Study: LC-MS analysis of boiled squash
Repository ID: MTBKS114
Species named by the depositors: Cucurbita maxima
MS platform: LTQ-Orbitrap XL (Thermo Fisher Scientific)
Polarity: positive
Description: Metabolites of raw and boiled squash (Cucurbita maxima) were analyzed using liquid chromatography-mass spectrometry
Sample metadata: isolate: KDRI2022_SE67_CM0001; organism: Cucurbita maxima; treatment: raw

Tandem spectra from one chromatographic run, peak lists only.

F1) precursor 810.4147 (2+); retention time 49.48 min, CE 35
{666.0173, 15}
{679.7936, 39}
{680.4221, 13}
{722.6074, 14}
{736.4761, 100}
{787.7866, 15}
{1065.3873, 9}
{1164.4912, 24}
{1165.5449, 7}
{1221.5566, 11}

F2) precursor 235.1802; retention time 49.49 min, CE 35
{86.0272, 100}
{87.0853, 5}

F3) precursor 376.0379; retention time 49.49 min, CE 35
{307.9677, 100}
{309.0342, 5}

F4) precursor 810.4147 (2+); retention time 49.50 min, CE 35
{666.0175, 16}
{679.7731, 47}
{680.3965, 12}
{722.5258, 16}
{735.9116, 9}
{736.5300, 100}
{788.1133, 18}
{1065.4507, 12}
{1164.5137, 29}
{1221.5654, 13}

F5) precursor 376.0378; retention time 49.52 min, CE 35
{308.0092, 100}
{309.0191, 7}

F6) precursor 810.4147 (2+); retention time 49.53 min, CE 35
{666.0417, 20}
{679.9825, 77}
{722.5121, 21}
{736.2988, 100}
{736.9184, 30}
{788.0113, 25}
{793.1747, 10}
{1065.4397, 16}
{1164.5771, 35}
{1221.5754, 18}

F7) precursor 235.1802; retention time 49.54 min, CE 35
{86.0079, 100}
{87.1080, 4}

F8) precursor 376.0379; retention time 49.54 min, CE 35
{307.9343, 100}
{308.9448, 8}

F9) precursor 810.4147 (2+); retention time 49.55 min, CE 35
{665.8492, 11}
{679.9411, 58}
{722.5237, 13}
{736.4678, 100}
{788.0079, 19}
{793.1423, 9}
{801.6740, 7}
{1065.4250, 11}
{1164.4482, 24}
{1221.4437, 11}

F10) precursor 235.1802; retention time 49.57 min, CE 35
{86.0397, 100}
{87.1339, 5}

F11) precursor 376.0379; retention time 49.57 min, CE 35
{307.9171, 100}
{309.0018, 8}

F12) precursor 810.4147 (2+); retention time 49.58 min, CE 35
{665.8680, 12}
{679.9878, 49}
{722.4693, 15}
{735.7614, 7}
{736.4778, 100}
{788.0157, 17}
{793.1020, 9}
{1065.3793, 10}
{1164.4724, 25}
{1221.5093, 10}

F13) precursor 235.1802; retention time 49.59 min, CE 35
{86.0315, 100}
{87.0447, 4}

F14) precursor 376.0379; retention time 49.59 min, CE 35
{307.9742, 100}
{308.9905, 8}

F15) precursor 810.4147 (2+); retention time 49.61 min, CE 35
{666.0187, 19}
{679.8475, 48}
{680.4868, 11}
{722.7498, 12}
{735.7801, 8}
{736.5187, 100}
{788.0684, 18}
{1065.4276, 10}
{1164.4948, 25}
{1221.5602, 13}

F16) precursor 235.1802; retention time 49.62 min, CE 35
{86.0064, 100}
{87.0218, 6}

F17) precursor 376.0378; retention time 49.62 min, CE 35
{307.9952, 100}
{309.0884, 5}

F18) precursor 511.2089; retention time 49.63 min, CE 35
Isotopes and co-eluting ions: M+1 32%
{271.1754, 2}
{391.1453, 100}
{392.2758, 3}

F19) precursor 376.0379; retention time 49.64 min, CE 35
{308.0117, 100}
{308.9760, 6}

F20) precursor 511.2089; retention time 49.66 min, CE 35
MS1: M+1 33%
{391.1519, 100}
{392.2924, 2}

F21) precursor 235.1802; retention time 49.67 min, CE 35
{86.0429, 100}
{87.0274, 5}

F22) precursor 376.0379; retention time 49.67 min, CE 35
{307.9638, 100}
{309.0349, 8}

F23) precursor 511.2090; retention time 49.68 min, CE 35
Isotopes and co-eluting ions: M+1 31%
{271.2592, 3}
{391.2059, 100}

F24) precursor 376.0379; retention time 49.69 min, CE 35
{307.9628, 100}
{308.9478, 6}

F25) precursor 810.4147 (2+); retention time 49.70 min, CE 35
{666.0911, 14}
{679.7658, 39}
{680.4102, 12}
{722.3339, 8}
{736.4550, 100}
{787.8168, 13}
{793.0637, 8}
{1065.4729, 10}
{1164.5359, 23}
{1221.5615, 12}

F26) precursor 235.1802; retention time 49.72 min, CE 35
{86.0016, 100}
{87.0472, 5}

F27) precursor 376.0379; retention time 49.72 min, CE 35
{307.9546, 100}
{308.9015, 7}

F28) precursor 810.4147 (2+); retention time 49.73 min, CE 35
{666.0193, 15}
{679.9601, 54}
{722.5682, 13}
{736.4986, 100}
{787.8085, 11}
{793.0731, 8}
{801.6701, 7}
{1065.4418, 10}
{1164.4897, 21}
{1221.4849, 11}

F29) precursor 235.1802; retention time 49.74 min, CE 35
{86.0165, 100}
{87.0046, 5}

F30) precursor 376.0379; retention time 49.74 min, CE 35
{307.9725, 100}
{308.9353, 8}

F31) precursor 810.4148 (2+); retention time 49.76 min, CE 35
{665.9974, 14}
{679.9484, 55}
{722.5069, 13}
{736.4786, 100}
{787.9922, 17}
{793.4780, 6}
{994.4017, 6}
{1065.4135, 9}
{1164.5032, 24}
{1221.4946, 10}

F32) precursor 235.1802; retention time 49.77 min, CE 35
{86.0647, 100}
{87.0371, 5}

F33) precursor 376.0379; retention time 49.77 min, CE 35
{307.9476, 100}
{309.0632, 8}

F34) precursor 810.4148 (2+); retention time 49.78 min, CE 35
{666.0342, 14}
{679.9510, 56}
{722.5123, 15}
{736.5400, 100}
{788.0656, 18}
{801.7090, 6}
{1065.4578, 12}
{1164.4781, 25}
{1165.5667, 6}
{1221.5212, 11}

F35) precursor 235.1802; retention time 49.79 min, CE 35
{86.0503, 100}
{87.1337, 5}

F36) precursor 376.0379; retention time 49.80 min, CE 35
{307.9497, 100}
{309.0045, 6}

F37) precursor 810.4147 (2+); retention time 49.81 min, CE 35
{665.8660, 12}
{679.7701, 47}
{680.4084, 11}
{722.5479, 14}
{736.4976, 100}
{787.8586, 14}
{1065.4496, 10}
{1164.4691, 24}
{1165.5098, 7}
{1221.5355, 14}

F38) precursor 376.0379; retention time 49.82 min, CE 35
{307.9538, 100}
{309.0037, 7}

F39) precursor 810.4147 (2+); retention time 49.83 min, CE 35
{665.9575, 17}
{679.9401, 58}
{722.4991, 13}
{736.4233, 100}
{787.7729, 11}
{793.0710, 7}
{801.5965, 8}
{1065.4678, 8}
{1164.5144, 24}
{1221.4883, 12}

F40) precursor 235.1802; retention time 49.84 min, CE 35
{86.0532, 100}
{87.1275, 4}

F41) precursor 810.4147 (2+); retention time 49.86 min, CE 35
{666.0010, 14}
{679.9749, 49}
{722.5069, 14}
{736.4576, 100}
{787.9637, 15}
{793.2145, 9}
{801.6736, 7}
{1065.4727, 11}
{1164.4647, 22}
{1221.5867, 11}

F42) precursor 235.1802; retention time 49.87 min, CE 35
{86.0550, 100}
{87.0060, 6}

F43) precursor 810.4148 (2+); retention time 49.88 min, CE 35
{665.9505, 17}
{679.9109, 54}
{722.5110, 15}
{736.4406, 100}
{787.8095, 12}
{793.2878, 9}
{1065.4099, 11}
{1164.4296, 23}
{1165.4755, 7}
{1221.4386, 12}

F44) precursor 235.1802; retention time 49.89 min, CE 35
{85.9833, 100}
{87.0468, 5}

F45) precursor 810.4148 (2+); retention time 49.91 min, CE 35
{666.0237, 16}
{679.7803, 37}
{680.4539, 13}
{722.6384, 16}
{736.4919, 100}
{787.8725, 13}
{801.5290, 7}
{1065.4412, 10}
{1164.4594, 25}
{1221.5342, 11}

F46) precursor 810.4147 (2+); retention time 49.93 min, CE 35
{666.0243, 13}
{679.9050, 63}
{722.5544, 14}
{736.4855, 100}
{787.9745, 20}
{801.6462, 8}
{1065.4152, 10}
{1164.4937, 26}
{1165.5052, 8}
{1221.5334, 14}

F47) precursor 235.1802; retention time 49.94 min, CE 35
{85.9965, 100}
{87.1023, 4}

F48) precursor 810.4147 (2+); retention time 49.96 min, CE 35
{665.9818, 14}
{679.9440, 56}
{722.4831, 15}
{736.4734, 100}
{788.0200, 18}
{793.4553, 5}
{1065.4438, 12}
{1164.5194, 26}
{1165.6125, 7}
{1221.5481, 11}

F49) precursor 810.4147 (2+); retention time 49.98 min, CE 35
{665.9656, 15}
{679.9379, 58}
{722.5445, 13}
{736.4802, 100}
{788.0202, 20}
{994.3613, 7}
{1065.3529, 11}
{1164.5325, 28}
{1165.6075, 7}
{1221.5813, 12}

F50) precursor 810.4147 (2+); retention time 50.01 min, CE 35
{666.0035, 14}
{679.9800, 57}
{722.6601, 14}
{736.4643, 100}
{788.0035, 19}
{801.7405, 7}
{994.3909, 6}
{1065.4222, 10}
{1164.4733, 26}
{1221.5676, 10}

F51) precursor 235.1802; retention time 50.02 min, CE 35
{86.0513, 100}
{87.1280, 5}

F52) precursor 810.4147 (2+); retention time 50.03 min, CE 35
{666.0029, 18}
{679.9653, 61}
{722.5074, 17}
{736.4586, 100}
{787.9994, 20}
{793.5817, 9}
{1065.4597, 11}
{1164.4829, 24}
{1165.5564, 9}
{1221.5085, 13}

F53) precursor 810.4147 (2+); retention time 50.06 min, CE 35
{665.8067, 12}
{679.9119, 54}
{722.3837, 14}
{736.4752, 100}
{788.0325, 17}
{793.5072, 7}
{1065.4144, 10}
{1164.5254, 24}
{1165.6223, 8}
{1221.4694, 11}

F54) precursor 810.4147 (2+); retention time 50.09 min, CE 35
{665.9464, 16}
{679.9612, 50}
{722.5892, 11}
{727.7553, 6}
{736.5221, 100}
{787.8791, 15}
{793.1500, 8}
{1065.4618, 13}
{1164.5540, 25}
{1221.4844, 12}

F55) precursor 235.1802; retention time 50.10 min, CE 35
{85.9925, 100}
{87.0888, 5}

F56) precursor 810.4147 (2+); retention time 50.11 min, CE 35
{665.8240, 11}
{679.9399, 54}
{722.7015, 15}
{736.4977, 100}
{787.9012, 12}
{793.5088, 7}
{801.6717, 8}
{1065.4069, 11}
{1164.4829, 23}
{1221.4883, 10}

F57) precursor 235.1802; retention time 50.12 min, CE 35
{86.0234, 100}
{87.0952, 5}

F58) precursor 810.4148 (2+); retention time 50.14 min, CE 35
{665.9872, 18}
{680.0093, 52}
{722.5616, 16}
{736.4816, 100}
{787.8178, 16}
{793.1793, 8}
{1065.3668, 11}
{1164.5208, 25}
{1165.5383, 8}
{1221.5001, 11}

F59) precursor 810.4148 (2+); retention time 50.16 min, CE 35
{665.9782, 15}
{679.9799, 53}
{722.4883, 13}
{736.4573, 100}
{787.9957, 17}
{793.1991, 10}
{801.7515, 6}
{1065.4739, 9}
{1164.4753, 25}
{1221.4502, 13}

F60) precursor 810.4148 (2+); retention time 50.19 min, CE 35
{666.0295, 16}
{679.9519, 62}
{722.5218, 13}
{736.4840, 100}
{787.9727, 19}
{793.1356, 8}
{1065.4095, 11}
{1164.5259, 26}
{1165.5411, 7}
{1221.5220, 14}

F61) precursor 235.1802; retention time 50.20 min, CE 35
{86.0124, 100}
{87.0145, 4}

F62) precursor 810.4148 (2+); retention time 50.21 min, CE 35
{666.0178, 17}
{679.9748, 68}
{722.4057, 13}
{735.9146, 13}
{736.5165, 100}
{788.1059, 18}
{1065.4087, 12}
{1164.5328, 29}
{1165.5857, 8}
{1221.6006, 14}

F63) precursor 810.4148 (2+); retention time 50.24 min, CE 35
{665.9827, 14}
{679.9571, 56}
{722.4867, 15}
{736.5247, 100}
{788.1530, 17}
{793.5269, 9}
{1065.4293, 11}
{1164.4746, 26}
{1165.5624, 7}
{1221.4905, 12}

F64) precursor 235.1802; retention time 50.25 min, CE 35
{86.0449, 100}
{87.0225, 4}

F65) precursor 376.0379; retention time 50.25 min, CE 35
{307.9464, 100}
{308.9995, 5}

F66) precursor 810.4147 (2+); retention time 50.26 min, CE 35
{665.9726, 14}
{680.0115, 47}
{722.3464, 13}
{736.4393, 100}
{788.0007, 18}
{793.0515, 10}
{1065.4152, 11}
{1164.5125, 27}
{1165.5614, 7}
{1221.5388, 12}

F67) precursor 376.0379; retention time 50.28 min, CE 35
{307.9569, 100}
{308.9796, 7}

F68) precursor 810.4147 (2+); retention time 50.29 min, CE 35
{666.0104, 16}
{679.9999, 61}
{722.5590, 13}
{735.9164, 9}
{736.5179, 100}
{787.9260, 20}
{793.1401, 9}
{1065.4269, 11}
{1164.5061, 28}
{1221.5500, 13}

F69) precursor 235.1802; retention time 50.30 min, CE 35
{86.0005, 100}
{87.0934, 6}

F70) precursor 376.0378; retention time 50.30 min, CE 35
{307.9956, 100}
{308.9766, 6}

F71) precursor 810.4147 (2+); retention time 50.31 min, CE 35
{665.9304, 19}
{679.9482, 70}
{722.5150, 20}
{736.3550, 100}
{736.9819, 24}
{787.9208, 22}
{793.1026, 12}
{1065.4055, 14}
{1164.4634, 32}
{1221.4834, 14}

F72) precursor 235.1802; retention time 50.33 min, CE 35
{85.9934, 100}
{87.1269, 6}

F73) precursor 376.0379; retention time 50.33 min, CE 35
{307.9372, 100}
{309.0051, 6}

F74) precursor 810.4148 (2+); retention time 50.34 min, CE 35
{666.1000, 15}
{679.9578, 59}
{722.4122, 11}
{735.8448, 7}
{736.4782, 100}
{787.8151, 15}
{793.1362, 10}
{1065.4399, 10}
{1164.4749, 29}
{1221.4476, 12}

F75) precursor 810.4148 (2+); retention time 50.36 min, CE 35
{665.8746, 9}
{679.7876, 43}
{680.4268, 15}
{722.3911, 14}
{736.4578, 100}
{787.8335, 15}
{793.1597, 7}
{1065.4961, 10}
{1164.5260, 24}
{1221.5024, 10}

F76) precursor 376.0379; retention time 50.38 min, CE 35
{307.9550, 100}
{308.9271, 7}

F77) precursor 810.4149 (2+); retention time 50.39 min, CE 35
{665.8448, 12}
{679.7606, 42}
{680.4120, 9}
{722.5101, 12}
{736.4775, 100}
{788.0179, 18}
{994.4147, 6}
{1065.4438, 8}
{1164.4883, 22}
{1221.5128, 10}

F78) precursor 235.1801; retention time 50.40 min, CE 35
{86.0384, 100}
{87.0136, 5}

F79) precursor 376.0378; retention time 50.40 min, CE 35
{307.9966, 100}
{308.9973, 5}

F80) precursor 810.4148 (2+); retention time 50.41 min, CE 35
{666.0359, 14}
{679.9177, 56}
{722.5869, 14}
{736.4809, 100}
{787.7764, 12}
{793.1788, 7}
{801.6334, 7}
{1065.4041, 8}
{1164.5287, 25}
{1221.5132, 11}

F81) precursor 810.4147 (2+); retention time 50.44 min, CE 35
{666.0201, 16}
{679.9479, 49}
{722.5270, 14}
{727.7216, 6}
{736.4300, 100}
{788.0744, 19}
{793.1956, 8}
{1065.4194, 12}
{1164.4829, 24}
{1221.4541, 11}

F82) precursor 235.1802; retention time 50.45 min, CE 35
{86.0321, 100}
{87.1365, 6}

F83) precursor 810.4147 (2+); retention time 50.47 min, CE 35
{666.0002, 19}
{679.7632, 48}
{680.4006, 13}
{722.4886, 18}
{736.3441, 100}
{736.9540, 20}
{787.7652, 12}
{1065.4410, 12}
{1164.4847, 27}
{1221.4595, 12}

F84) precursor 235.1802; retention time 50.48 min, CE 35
{86.0398, 100}
{87.1059, 4}

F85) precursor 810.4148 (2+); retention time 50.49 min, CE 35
{665.9958, 18}
{679.9453, 63}
{722.5244, 18}
{736.3502, 100}
{736.9600, 22}
{788.0313, 18}
{793.2126, 8}
{1065.4073, 13}
{1164.5688, 34}
{1221.4944, 14}

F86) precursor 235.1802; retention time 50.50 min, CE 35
{86.0293, 100}
{87.1296, 5}

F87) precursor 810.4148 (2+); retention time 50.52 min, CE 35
{666.0367, 16}
{679.8043, 44}
{680.4434, 14}
{722.3290, 12}
{736.4759, 100}
{788.0175, 17}
{801.6911, 8}
{1065.4159, 11}
{1164.4974, 30}
{1221.5939, 11}

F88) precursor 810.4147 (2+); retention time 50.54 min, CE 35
{666.0067, 15}
{679.9239, 59}
{722.5649, 14}
{736.4416, 100}
{788.0537, 17}
{793.0964, 10}
{1065.5320, 8}
{1164.5201, 23}
{1165.5361, 7}
{1221.4980, 13}

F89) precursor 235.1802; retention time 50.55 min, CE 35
{86.0033, 100}
{87.0950, 5}

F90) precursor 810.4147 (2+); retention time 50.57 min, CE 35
{666.0403, 22}
{679.9692, 74}
{722.6158, 17}
{736.3024, 100}
{736.9279, 33}
{788.0292, 27}
{793.1180, 13}
{1065.4786, 14}
{1164.5593, 32}
{1221.5809, 16}

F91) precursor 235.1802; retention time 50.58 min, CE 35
{86.0676, 100}
{87.1102, 6}

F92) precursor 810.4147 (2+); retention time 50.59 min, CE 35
{666.0363, 15}
{679.9967, 57}
{722.6261, 14}
{736.4834, 100}
{788.1302, 19}
{793.5607, 6}
{1065.4302, 10}
{1164.5331, 25}
{1165.5367, 7}
{1221.5676, 13}

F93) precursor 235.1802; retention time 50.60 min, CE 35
{86.0430, 100}
{87.0843, 6}

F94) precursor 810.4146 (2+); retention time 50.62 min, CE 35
{666.0503, 17}
{679.9805, 59}
{722.5047, 15}
{736.4691, 100}
{787.8541, 13}
{793.0401, 8}
{801.6962, 7}
{1065.5194, 9}
{1164.4597, 27}
{1221.5486, 10}

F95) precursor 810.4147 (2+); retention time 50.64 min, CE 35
{665.8554, 12}
{679.7756, 45}
{680.4300, 13}
{722.3600, 11}
{736.4540, 100}
{787.8370, 14}
{793.2354, 8}
{1065.4875, 12}
{1164.5002, 24}
{1221.4872, 10}

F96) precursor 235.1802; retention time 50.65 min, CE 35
{86.0172, 100}
{87.0473, 5}

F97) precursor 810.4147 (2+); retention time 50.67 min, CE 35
{665.8217, 12}
{679.9214, 53}
{722.5788, 13}
{736.4514, 100}
{787.9661, 17}
{994.4244, 6}
{1065.4192, 10}
{1164.5452, 25}
{1165.6377, 6}
{1221.4830, 11}

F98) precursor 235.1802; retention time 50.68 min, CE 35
{86.0391, 100}
{87.1012, 5}

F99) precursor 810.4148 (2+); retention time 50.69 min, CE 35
{665.9687, 15}
{679.9542, 54}
{722.5727, 16}
{736.5331, 100}
{787.9453, 19}
{793.2031, 8}
{1065.4481, 11}
{1164.5024, 25}
{1165.6191, 7}
{1221.4590, 12}

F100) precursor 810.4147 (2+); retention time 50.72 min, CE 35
{665.8298, 14}
{679.8017, 54}
{680.4825, 8}
{722.5408, 15}
{736.5041, 100}
{788.1072, 17}
{793.5521, 6}
{1065.4215, 10}
{1164.4463, 26}
{1221.5154, 13}
